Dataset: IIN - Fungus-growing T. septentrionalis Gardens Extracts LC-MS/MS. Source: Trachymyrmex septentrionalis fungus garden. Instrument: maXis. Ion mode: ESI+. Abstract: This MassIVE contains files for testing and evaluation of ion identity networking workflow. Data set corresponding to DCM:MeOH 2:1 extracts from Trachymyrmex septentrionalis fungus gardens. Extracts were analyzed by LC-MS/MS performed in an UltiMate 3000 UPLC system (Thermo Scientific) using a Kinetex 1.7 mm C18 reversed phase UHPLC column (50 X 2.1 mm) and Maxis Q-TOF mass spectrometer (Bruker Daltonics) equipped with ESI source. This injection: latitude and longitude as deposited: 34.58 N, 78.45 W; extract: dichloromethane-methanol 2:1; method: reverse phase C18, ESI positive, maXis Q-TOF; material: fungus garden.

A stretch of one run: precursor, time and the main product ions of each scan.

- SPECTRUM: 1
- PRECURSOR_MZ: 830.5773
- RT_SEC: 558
121.0989/5
126.0843/7
217.1039/12
252.1321/6
255.1856/6
263.1205/7
295.1144/5
314.2204/6
316.1476/6
318.0503/6
321.0985/11
332.1393/5
334.1686/12
335.1638/8
349.2453/5
391.2149/5
404.7446/5
433.2239/5
484.2565/5
655.4074/7
660.4543/5
663.2584/7
703.4880/8
719.4686/9
770.5448/8
772.5509/8
828.5621/12
830.5701/100

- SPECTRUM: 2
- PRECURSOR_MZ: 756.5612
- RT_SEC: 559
99.0501/5
126.0528/32
127.0376/4
127.0550/3
138.0530/54
139.0596/10
144.0640/37
144.0978/3
146.0667/4
168.0639/47
168.0893/5
186.0770/36
187.0693/3
191.1037/3
204.0855/100
205.0857/6
228.0089/3
268.0939/5
276.2679/4
282.2886/5
336.1694/4
394.4022/7
395.4169/4
426.2872/6
474.2280/3
498.3405/3
583.3730/4
753.3214/4

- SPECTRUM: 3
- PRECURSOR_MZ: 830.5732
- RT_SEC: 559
117.0701/20
118.0678/6
153.0589/7
213.1197/7
234.0838/6
243.1579/6
247.1045/6
289.1591/11
304.1543/7
306.1760/12
314.1802/6
316.1417/7
322.0950/8
332.1495/10
334.1661/10
335.1670/6
350.1517/9
360.2326/6
400.2331/6
462.3141/6
718.4424/7
770.5679/10
771.5517/8
774.3197/6
827.6015/6
828.1560/7
828.5587/24
830.5797/100

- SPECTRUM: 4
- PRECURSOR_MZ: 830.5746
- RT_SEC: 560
117.0679/9
150.0932/6
151.0694/7
182.1188/5
187.0943/7
205.0854/7
206.1812/5
246.2312/6
247.0986/7
281.1313/6
288.1587/6
334.1662/21
335.1702/13
416.2100/7
417.2361/6
507.1452/7
575.3773/9
579.3668/10
661.4246/6
662.4927/5
718.4487/16
770.5429/20
771.5415/8
772.5734/6
794.8280/7
826.5179/6
828.5583/12
830.5641/100

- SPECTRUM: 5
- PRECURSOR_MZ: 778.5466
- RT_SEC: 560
107.9647/19
127.0582/14
131.0864/16
147.0495/16
152.0758/13
160.1172/16
198.8614/14
239.0846/16
299.0537/18
327.0799/20
336.2856/15
339.2402/14
345.1258/17
346.1683/14
423.1155/16
535.4520/24
536.3239/18
537.3224/13
545.3605/14
568.7736/14
593.3716/30
594.4131/15
608.3934/16
612.4122/16
719.5183/43
720.5084/18
720.5776/15
778.5419/100

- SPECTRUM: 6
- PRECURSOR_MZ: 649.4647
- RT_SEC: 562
139.0724/12
185.0813/6
190.1238/7
195.0634/4
213.0757/16
214.0773/5
215.0762/3
217.1052/3
220.2125/4
263.1380/4
304.1693/8
305.1843/4
342.1572/3
362.3221/4
364.3639/3
378.2643/4
425.2158/9
477.3173/7
504.4744/4
535.3217/11
537.3392/19
538.3605/5
539.3384/4
589.4428/3
647.3140/4
647.4437/25
647.5071/4
649.4664/100

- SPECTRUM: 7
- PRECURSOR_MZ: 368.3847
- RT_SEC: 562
102.0957/9
116.1026/8
128.1382/3
130.1562/18
159.1114/9
165.9763/6
166.9803/10
199.9589/12
250.9617/5
269.1229/6
283.9958/5
284.2932/100
285.2964/28
287.3033/7
312.3309/12
313.3261/7
323.2323/9
340.3603/5
366.2770/4
366.3778/33
368.3834/100

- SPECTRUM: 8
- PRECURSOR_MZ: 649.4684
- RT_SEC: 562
145.0948/5
165.0858/4
167.0653/5
169.0847/4
183.0274/4
183.0624/4
213.0752/25
214.0806/4
227.1049/7
231.1189/7
240.1407/6
263.1238/5
286.1429/4
294.1326/6
304.1559/5
322.1684/4
330.1852/4
364.3544/4
406.2192/6
425.2221/7
475.3002/5
477.3109/8
480.3545/5
509.4512/6
537.3488/14
538.3372/8
647.4536/26
649.4658/100

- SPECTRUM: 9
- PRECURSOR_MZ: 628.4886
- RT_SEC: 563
97.0490/8
121.0671/11
139.0722/34
153.0412/9
167.0714/76
168.0764/8
177.0531/8
177.0918/20
185.0780/48
193.0459/8
193.1185/21
194.0533/11
194.1283/8
195.0654/19
207.0632/8
209.0732/9
211.0566/10
213.0775/100
214.0766/34
215.0850/11
225.0736/9
232.0905/8
282.2745/17
323.2191/10
387.3978/9
394.9921/9
625.3843/15
625.4860/7

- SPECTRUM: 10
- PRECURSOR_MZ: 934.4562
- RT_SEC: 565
117.0682/3
132.0872/5
213.0952/4
217.1031/7
220.9565/4
256.0777/4
322.9975/4
341.2675/4
377.2319/6
415.2217/4
433.2258/4
445.2441/3
477.2216/5
524.3257/6
526.3116/5
580.3306/4
597.2346/3
655.2786/3
705.6024/3
745.5594/3
765.4329/3
766.0716/3
766.5433/100
767.5440/81
768.4696/4
768.5513/12
863.0322/4
931.6282/4

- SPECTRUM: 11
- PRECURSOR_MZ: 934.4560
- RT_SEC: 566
117.0684/11
141.0693/12
178.0776/8
187.0769/8
193.1008/8
217.1057/17
218.1105/7
268.1121/7
283.2789/6
304.1497/6
326.9579/7
363.1224/11
386.2604/8
432.1609/7
475.2373/8
477.2271/7
529.2688/7
715.6519/7
723.9302/8
724.0103/7
742.5445/10
761.5491/7
766.5519/100
766.7157/10
767.5474/58
768.5557/8
770.5255/8
930.6241/17

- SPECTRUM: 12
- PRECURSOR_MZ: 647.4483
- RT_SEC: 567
97.1101/5
121.0625/10
165.0455/5
183.0597/5
191.1762/9
193.0505/10
194.1250/5
208.1271/6
211.0603/39
213.0453/5
213.0741/5
222.1620/8
225.0964/4
229.0751/4
231.0953/4
267.1669/6
350.1619/5
363.1764/8
378.2780/4
474.2915/10
475.3005/11
476.3052/10
535.3272/16
536.3321/17
587.4307/19
588.4252/5
645.4958/4
647.4500/100

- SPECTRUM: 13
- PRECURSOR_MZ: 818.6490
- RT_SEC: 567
169.1569/13
189.1612/14
193.1037/12
224.1623/9
238.1415/11
242.0918/10
265.1381/13
269.1129/11
279.1412/12
315.3694/12
329.1365/9
334.1373/10
339.1592/10
343.0134/12
415.0504/11
429.2559/13
436.2766/9
446.2482/10
482.2705/14
538.3607/10
594.3967/14
596.4229/10
647.4681/21
662.5330/9
663.5253/11
706.5366/37
707.5317/10
818.6518/100

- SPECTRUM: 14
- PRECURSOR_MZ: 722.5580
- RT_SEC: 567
110.1044/6
153.1267/9
161.0678/7
188.1385/7
190.9024/6
216.1244/7
216.1424/8
234.1509/11
244.1298/21
245.1329/7
246.1476/8
251.0896/6
261.1222/8
262.1435/26
263.1432/10
264.1181/6
280.1528/10
289.1275/7
290.1327/42
291.1592/6
308.1479/100
309.1558/17
324.1387/9
427.2760/7
442.2040/6
453.2114/7
579.3405/7
593.3798/6

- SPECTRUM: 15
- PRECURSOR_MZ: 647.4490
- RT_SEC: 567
165.0787/10
176.1492/9
183.0594/15
195.0679/13
207.1407/10
208.1310/10
211.0577/48
213.0731/16
215.0498/9
229.0676/11
240.1880/9
287.1649/10
309.2628/9
363.1811/36
364.1848/13
406.3197/11
417.0689/10
423.1947/27
424.1984/10
474.2866/12
475.3024/28
475.4362/11
509.4400/16
535.3211/34
536.3269/30
587.4241/44
588.4354/13
647.4536/100

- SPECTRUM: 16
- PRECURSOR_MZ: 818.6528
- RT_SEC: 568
117.0683/9
123.0779/8
146.1029/7
205.1579/7
270.0832/8
280.1581/11
306.1401/14
329.2151/7
343.2056/7
353.1517/9
361.2038/7
363.1625/7
411.2897/7
418.2698/9
419.2579/11
446.2430/10
457.4029/9
505.4037/8
550.4139/7
594.3902/11
595.3947/7
663.5173/7
706.5070/24
706.5449/19
707.5255/18
757.4965/8
779.0379/7
818.6495/100

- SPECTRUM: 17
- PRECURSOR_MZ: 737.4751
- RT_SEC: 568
104.0700/2
138.9476/2
147.0785/2
191.1922/1
196.0955/2
220.1161/2
244.1312/3
245.1040/1
249.1347/2
262.1132/2
262.1353/3
288.1270/4
290.1349/1
306.1207/1
308.1445/14
309.1560/2
325.3173/2
334.2555/2
363.1702/2
399.1260/1
437.2598/2
575.4313/5
576.4482/2
594.3663/2
619.4308/1
627.4213/1
719.4255/2
737.4746/100

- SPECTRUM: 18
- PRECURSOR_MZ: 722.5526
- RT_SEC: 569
95.0608/8
161.0589/7
174.1304/13
175.1225/7
189.1484/13
190.1563/9
217.1422/15
234.1430/20
244.1329/23
248.1246/23
251.0906/36
252.0932/12
262.1398/33
280.1565/12
290.1346/30
306.1498/8
308.1466/100
309.1562/16
327.0535/9
327.0820/14
393.1992/7
552.3438/7
579.3601/17
593.3677/11
594.3937/10
719.4573/8
719.5417/9
720.5071/10

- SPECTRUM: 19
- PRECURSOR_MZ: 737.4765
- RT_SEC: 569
129.0867/2
161.0565/2
163.1051/3
165.1316/2
190.1559/3
216.1354/4
234.1482/2
244.1295/5
262.1191/2
273.2883/2
280.1578/3
308.1463/10
360.9953/2
364.1850/2
391.2841/4
528.3416/2
537.4313/2
567.1635/2
575.4353/6
619.4427/3
719.5100/2
734.4707/2
734.5135/4
735.4523/3
735.4941/4
735.5261/5
735.5690/3
737.4760/100

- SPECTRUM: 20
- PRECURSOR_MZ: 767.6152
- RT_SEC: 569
126.0522/15
161.0624/17
197.1322/16
251.0685/22
260.1145/13
262.1442/24
272.1256/16
278.1351/13
290.1395/21
308.1452/100
309.1185/16
309.1617/24
310.1273/17
326.1473/12
339.1012/17
436.1710/15
452.3342/14
524.3159/58
524.3619/21
527.4918/14
538.3202/18
544.7378/18
594.4465/18
707.4834/17
719.4666/15
719.5366/17
720.5225/25
764.5568/15

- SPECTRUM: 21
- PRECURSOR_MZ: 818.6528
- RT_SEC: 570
149.0427/23
150.0440/18
162.0183/17
167.0570/18
225.0364/25
239.0950/47
240.1047/21
266.9969/24
281.0495/56
285.0054/23
286.0079/34
287.0136/26
299.0598/34
306.1331/24
316.9250/20
334.1402/18
341.0166/20
352.1312/19
355.0667/96
356.0618/42
357.0663/30
359.0289/19
418.9923/19
429.0798/26
594.4239/17
706.5398/53
707.5339/27
818.6595/100

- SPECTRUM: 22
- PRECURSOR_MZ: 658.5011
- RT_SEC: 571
121.0624/4
152.0800/3
153.1248/4
174.1538/2
177.1580/3
182.0205/3
197.1164/3
198.1112/2
265.1370/3
293.1673/4
306.1723/3
308.1945/3
370.2390/3
372.2576/3
389.2646/3
403.3373/2
432.2299/9
433.2323/3
434.2459/13
469.2165/2
519.3752/2
544.3633/16
545.3591/5
546.3718/24
547.3776/10
549.3383/4
656.4800/60
658.4982/100

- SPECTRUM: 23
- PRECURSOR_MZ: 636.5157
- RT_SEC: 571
107.0524/13
137.0543/9
145.0980/8
148.0900/10
163.1105/29
190.1194/23
192.1013/8
192.1367/36
193.0878/9
194.1430/8
200.1490/8
206.1170/8
216.0999/52
218.1210/9
219.1308/7
220.0965/75
236.1273/38
237.1272/15
246.1101/16
262.0650/9
262.1073/62
263.1139/11
264.0904/11
264.1212/100
265.1205/32
310.3094/11
327.3294/9
349.3256/8

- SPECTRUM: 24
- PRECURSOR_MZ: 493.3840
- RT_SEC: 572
116.0662/4
117.9639/5
212.1508/5
223.1287/4
224.0038/3
227.1461/3
231.0585/2
235.9503/4
269.1349/25
270.1414/10
278.8152/2
289.7874/4
291.0521/2
318.7944/8
319.8007/2
336.8198/2
381.1948/8
381.2594/86
382.1633/2
382.2681/11
400.8250/3
409.7871/3
437.2490/2
444.2389/2
449.8201/3
470.5631/3
490.2265/3
493.3829/100

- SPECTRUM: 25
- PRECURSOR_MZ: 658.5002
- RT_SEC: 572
105.0733/2
155.0719/1
163.1390/1
175.1440/2
190.0517/2
215.0825/2
230.8566/1
293.1697/1
302.0900/1
306.1336/2
320.1364/1
322.1283/3
323.1166/2
403.2925/1
432.2260/3
434.2561/4
435.2448/3
469.2218/1
477.3221/1
538.1547/2
544.3578/8
545.3583/2
546.3731/22
547.3782/8
597.9673/1
622.4929/1
656.4784/12
658.4991/100

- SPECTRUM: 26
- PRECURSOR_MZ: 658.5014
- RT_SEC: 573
108.0471/1
173.0768/1
179.0725/2
191.1452/1
247.1210/1
254.1346/1
264.1201/2
304.1432/2
322.1300/2
358.3047/1
371.2390/1
416.2304/2
418.2374/1
432.2332/1
434.2554/10
435.2635/1
437.2381/2
544.3704/2
545.3680/2
546.3792/34
546.4781/1
547.3837/13
548.3154/1
548.3922/2
549.3122/2
655.5953/2
656.5043/4
658.5027/100

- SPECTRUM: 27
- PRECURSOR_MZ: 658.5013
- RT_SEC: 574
97.0947/1
161.1323/1
204.0602/1
225.0769/1
237.1256/1
246.1993/1
276.1255/1
322.1243/1
346.1497/1
371.2722/1
394.1761/1
416.2370/2
417.2352/2
432.2427/1
433.2379/1
434.0372/1
434.2489/5
435.2560/3
436.2546/2
453.2066/1
478.3017/1
523.3193/1
544.3533/2
546.3744/23
547.3785/9
618.0690/1
656.4814/3
658.4970/100

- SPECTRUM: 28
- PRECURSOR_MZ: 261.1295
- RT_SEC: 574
126.9675/8
163.0917/8
186.0850/10
203.0584/8
220.8754/5
259.1302/9
261.1263/100

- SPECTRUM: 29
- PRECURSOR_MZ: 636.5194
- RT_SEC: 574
121.0575/5
163.1100/19
165.1246/9
182.1275/4
190.1194/29
192.1365/30
208.1240/6
209.1170/5
218.1176/20
220.1271/4
236.1306/15
262.1027/9
264.1209/100
265.1231/26
281.1230/4
282.1356/12
283.1308/4
310.3077/15
327.0772/5
394.0497/4
453.2021/5
467.1367/5
469.2033/4
470.3809/4
579.3542/6
580.3799/6
594.4381/4
633.5015/6

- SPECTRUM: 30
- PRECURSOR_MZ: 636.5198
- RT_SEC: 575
107.0473/5
111.1145/5
121.0632/4
131.0831/4
136.0851/4
150.0927/7
151.0993/6
162.1242/4
163.1102/5
167.1490/4
183.1293/4
190.1217/24
192.1380/29
221.1337/4
225.0771/4
236.1285/7
246.1142/10
264.1214/100
265.1237/8
273.1812/4
282.1291/4
327.0884/8
364.3507/4
453.2206/15
488.4740/4
579.3691/9
633.5040/4
634.4923/5

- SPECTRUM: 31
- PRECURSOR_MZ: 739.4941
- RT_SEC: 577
105.0687/8
124.0872/7
129.0729/7
151.0962/5
176.0849/7
190.8893/6
249.1170/6
251.2032/7
262.1358/6
274.1530/7
282.1426/9
283.1215/6
302.2139/6
313.2172/6
348.0008/6
367.3891/5
417.0465/6
473.3316/6
575.4240/46
576.4250/19
600.5499/7
658.2484/6
721.5089/7
726.6083/9
736.4854/6
737.2852/6
737.5242/7
739.4885/100

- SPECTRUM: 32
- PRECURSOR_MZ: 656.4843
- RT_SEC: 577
114.0865/15
165.1765/12
181.1043/21
221.0387/17
228.0487/24
257.0797/15
268.1806/12
269.1630/16
282.1325/15
282.9689/20
306.2772/17
332.1409/19
340.8090/12
355.3065/15
383.3169/12
389.1906/13
418.3208/14
422.8958/12
432.2213/20
434.2467/26
461.2566/13
496.3895/12
516.0705/13
544.3735/53
545.3708/27
546.3801/30
616.9688/13
656.4854/100

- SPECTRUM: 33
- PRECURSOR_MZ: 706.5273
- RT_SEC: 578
177.0882/31
194.0952/12
265.1702/17
266.1835/12
281.0454/13
313.0999/12
338.2323/15
380.1967/12
437.2795/10
438.2649/16
438.2977/18
439.1975/11
446.3240/10
448.3431/24
465.2787/11
475.2722/11
494.3510/11
497.3735/11
538.2629/14
548.3949/26
550.4084/11
551.4041/10
594.3969/40
605.4647/15
607.3788/12
648.4481/11
703.5160/15
706.5272/100

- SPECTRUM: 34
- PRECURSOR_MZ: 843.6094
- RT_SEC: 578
124.0825/8
125.0771/9
126.0627/8
131.0848/6
193.0844/6
287.0012/6
301.0215/9
328.1027/11
363.1320/7
475.4166/9
492.2508/7
563.2455/7
571.3986/8
610.9977/6
673.4241/6
689.4200/5
731.5499/7
738.4711/8
761.5970/7
761.6686/8
783.5809/11
784.5784/8
840.6259/8
840.6994/6
841.5897/6
841.6330/7
841.7140/6
843.6102/100

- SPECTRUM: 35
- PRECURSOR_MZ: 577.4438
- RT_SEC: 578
98.1024/14
127.0759/18
151.1078/13
184.0712/10
189.1586/7
190.1758/13
200.0096/10
235.1633/7
238.9633/10
253.1696/8
271.1880/9
285.9699/6
305.1691/9
345.0098/11
351.1798/9
368.3839/15
377.1419/11
402.9498/6
405.3103/16
453.2189/8
515.3909/8
517.4092/12
518.4317/11
519.5140/6
575.3435/19
575.4163/7
575.4658/15
577.4420/100

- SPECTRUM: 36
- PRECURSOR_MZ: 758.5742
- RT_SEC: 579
126.0541/30
127.0564/17
131.0333/7
137.8358/6
138.0550/77
139.0578/10
144.0662/26
163.1454/7
168.0357/10
168.0639/57
168.0891/6
169.0679/6
186.0750/91
187.0724/7
194.9966/5
204.0837/100
207.1003/10
221.0839/6
262.1050/7
379.2099/6
386.1610/10
449.0352/5
478.4123/5
650.3897/6
712.4607/5
755.5548/6
756.4522/5
756.5706/7

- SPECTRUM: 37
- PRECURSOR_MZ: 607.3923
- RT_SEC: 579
190.9003/9
215.0853/10
257.0949/11
294.2785/7
300.2609/11
310.3095/19
324.2861/18
343.2202/15
347.1873/8
383.1351/55
404.2543/9
439.2065/58
453.2069/9
487.3174/15
493.2463/8
495.2646/100
495.4872/13
496.2694/12
544.3432/8
551.3181/27
552.3252/37
552.3654/9
592.2634/8
601.0431/7
604.5219/9
605.3875/14
605.4659/10
607.3918/15

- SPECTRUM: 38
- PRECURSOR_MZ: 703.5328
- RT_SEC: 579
117.0670/12
148.0549/12
150.0530/15
173.0899/14
175.1082/10
177.0852/100
178.0831/19
193.1135/22
210.1527/12
249.1406/13
255.0506/11
255.2139/10
265.1784/40
266.1722/13
282.0555/12
321.2792/10
322.2336/9
324.1413/12
336.2135/12
337.2308/33
355.0628/11
382.3173/13
419.2761/10
425.3191/18
497.3804/13
505.2841/10
605.4328/9
703.5230/9

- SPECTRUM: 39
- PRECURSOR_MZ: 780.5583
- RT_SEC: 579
173.0778/6
252.9016/2
265.0990/2
309.0932/2
309.1368/2
311.1921/2
313.2631/2
327.0634/2
355.0684/3
524.3188/15
524.5110/2
525.3245/6
538.3407/10
575.4301/3
576.4286/3
579.3557/3
593.3419/3
594.3779/4
603.8694/2
639.3973/2
719.5148/5
720.5435/2
729.9630/2
741.4910/3
762.1900/2
777.5868/3
778.5767/2
780.5563/100

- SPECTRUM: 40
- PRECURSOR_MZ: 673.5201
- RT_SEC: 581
161.1289/2
177.0868/100
178.0889/10
179.0987/3
193.1172/36
208.1290/3
249.1411/8
260.9742/2
265.1747/34
266.1910/5
281.2029/4
306.2731/4
323.2145/3
337.2321/53
338.2143/3
338.2397/4
353.2546/4
409.2743/3
411.2941/3
425.3309/4
441.2025/2
497.3784/18
498.3724/9
575.5057/2
629.3687/5
630.3627/5
670.4209/2
671.5209/3

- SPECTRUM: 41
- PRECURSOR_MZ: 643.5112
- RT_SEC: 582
177.0863/100
178.0904/13
179.1001/3
193.1185/57
194.1172/4
235.1618/2
249.1392/3
265.1712/2
275.1009/2
337.2344/41
338.2376/5
352.2402/3
353.2625/5
497.3797/20
498.3825/4
640.4034/3

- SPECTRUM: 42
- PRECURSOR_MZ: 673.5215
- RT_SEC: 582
109.0986/6
137.1305/7
167.9910/7
175.0752/7
177.0846/100
178.0853/4
191.0651/6
193.1193/22
194.1197/5
196.9971/6
239.0987/6
265.1754/28
266.1826/9
273.2473/5
299.2647/8
337.2353/39
338.2359/5
344.3384/5
424.9547/7
425.3305/6
431.4321/4
444.2462/9
507.3908/5
536.4581/8
540.1851/6
576.4908/9
642.5004/5
671.6325/4

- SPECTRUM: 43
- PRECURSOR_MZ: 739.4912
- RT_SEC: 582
118.0645/5
155.0862/5
157.0980/10
170.0892/8
194.9996/8
221.1138/4
231.0788/4
236.1318/3
245.1029/3
259.2005/4
299.2618/4
309.1151/3
323.0935/3
323.1234/3
407.2743/6
415.2337/4
455.1891/4
460.8941/3
503.2257/3
511.2946/3
567.3162/4
599.4910/4
660.8834/3
680.4414/5
701.4328/7
736.4564/6
737.5203/5
739.4924/100

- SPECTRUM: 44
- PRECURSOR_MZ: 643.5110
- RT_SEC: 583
138.0119/3
177.0501/5
177.0868/100
178.0927/5
191.0997/2
193.1189/63
194.1231/9
194.9750/2
207.1314/2
209.1227/3
209.1482/4
221.1351/3
224.0948/2
315.1378/2
337.2354/20
338.2367/9
353.2235/2
353.2689/6
365.3545/3
388.2524/4
409.2897/4
411.2998/2
497.3694/6
499.3669/2
640.4760/2
641.9135/2

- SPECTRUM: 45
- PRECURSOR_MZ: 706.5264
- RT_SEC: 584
149.1254/14
208.1252/10
306.1323/10
311.1080/12
318.1841/21
335.2285/10
348.1980/12
353.2755/9
372.1884/17
385.1165/16
389.2416/10
410.1703/10
438.1829/11
447.2692/14
453.2831/9
483.1807/9
484.2934/10
538.5419/12
550.4072/14
563.3677/12
589.5173/11
590.4905/10
594.3876/13
596.4167/10
663.4288/13
668.1638/10
703.4279/9
706.5277/100

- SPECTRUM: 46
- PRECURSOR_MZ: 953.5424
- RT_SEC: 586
107.0473/6
149.0628/6
163.1081/7
205.1206/9
213.0947/5
416.1805/7
471.2351/11
514.2405/6
527.2953/4
563.2289/100
564.2330/25
565.2376/11
619.2949/44
620.2987/27
621.3178/6
675.3682/27
676.3599/15
711.2886/10
712.2931/6
729.2787/5
731.3569/5
731.4210/38
732.4334/15
733.4143/4
734.4033/5
785.3553/6
823.4020/8
949.5881/4

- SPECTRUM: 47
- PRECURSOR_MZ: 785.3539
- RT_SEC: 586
107.0332/9
107.0494/29
138.0480/11
163.1093/11
171.0891/12
219.0945/14
219.1731/13
220.0832/9
232.1066/8
237.1085/18
247.1050/9
249.1108/8
265.0901/5
321.2069/14
391.2503/6
416.1849/5
471.2312/7
522.4124/8
525.3278/11
536.0774/9
563.2260/100
564.2269/29
565.2490/7
619.2805/26
712.3058/9
781.5916/8
782.5538/6
783.7927/6

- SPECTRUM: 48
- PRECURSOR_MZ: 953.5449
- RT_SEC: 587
149.0579/10
163.1157/19
206.1259/11
305.1712/11
354.1851/9
415.1848/21
457.1943/9
527.3052/9
563.1860/17
563.2293/100
564.2270/32
565.2238/13
619.2908/66
620.2928/20
620.5824/10
621.2996/11
626.0022/11
675.3534/75
676.2869/10
676.3568/27
711.2747/13
713.3002/12
714.2845/9
714.9556/9
729.2928/20
731.4203/44
732.4116/14
733.4284/22

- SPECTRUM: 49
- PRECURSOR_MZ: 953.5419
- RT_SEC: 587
133.0983/6
163.1145/16
206.1030/7
255.1031/5
415.1768/30
416.1761/7
455.2243/4
458.1905/5
471.2318/4
527.2989/14
563.2272/100
563.3024/5
564.2285/41
565.2302/10
569.3087/5
619.2861/59
620.2912/17
675.3582/66
676.3607/25
676.5959/5
677.3718/8
712.2814/13
730.3158/7
731.3051/5
731.4141/25
732.4266/15
733.4213/9
825.4374/4

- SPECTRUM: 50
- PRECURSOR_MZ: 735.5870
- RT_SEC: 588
163.1122/8
170.0904/5
251.1383/13
279.1313/13
297.0896/7
297.1474/7
298.1455/9
363.2634/16
380.2778/6
382.2685/5
391.2587/100
392.2582/27
397.1618/5
409.2664/37
410.2662/10
493.3344/8
496.6922/6
511.3372/5
521.3894/36
522.3886/18
522.4274/5
539.3849/9
565.3466/5
569.3021/7
623.4321/6
623.4611/6
651.5263/17
732.4153/15

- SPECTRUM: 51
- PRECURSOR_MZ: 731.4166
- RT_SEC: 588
111.0425/9
126.0505/15
149.0595/44
163.1107/89
164.1167/12
170.0809/14
188.0906/20
189.0975/11
203.1785/10
205.1385/11
219.0987/11
219.1734/11
227.1607/12
277.0578/13
279.1317/9
307.0840/11
325.2781/9
344.2459/7
391.2580/56
457.3212/8
509.2707/9
521.3997/14
521.4358/9
563.2147/7
569.3203/16
589.7313/7
688.5359/6
731.4156/100
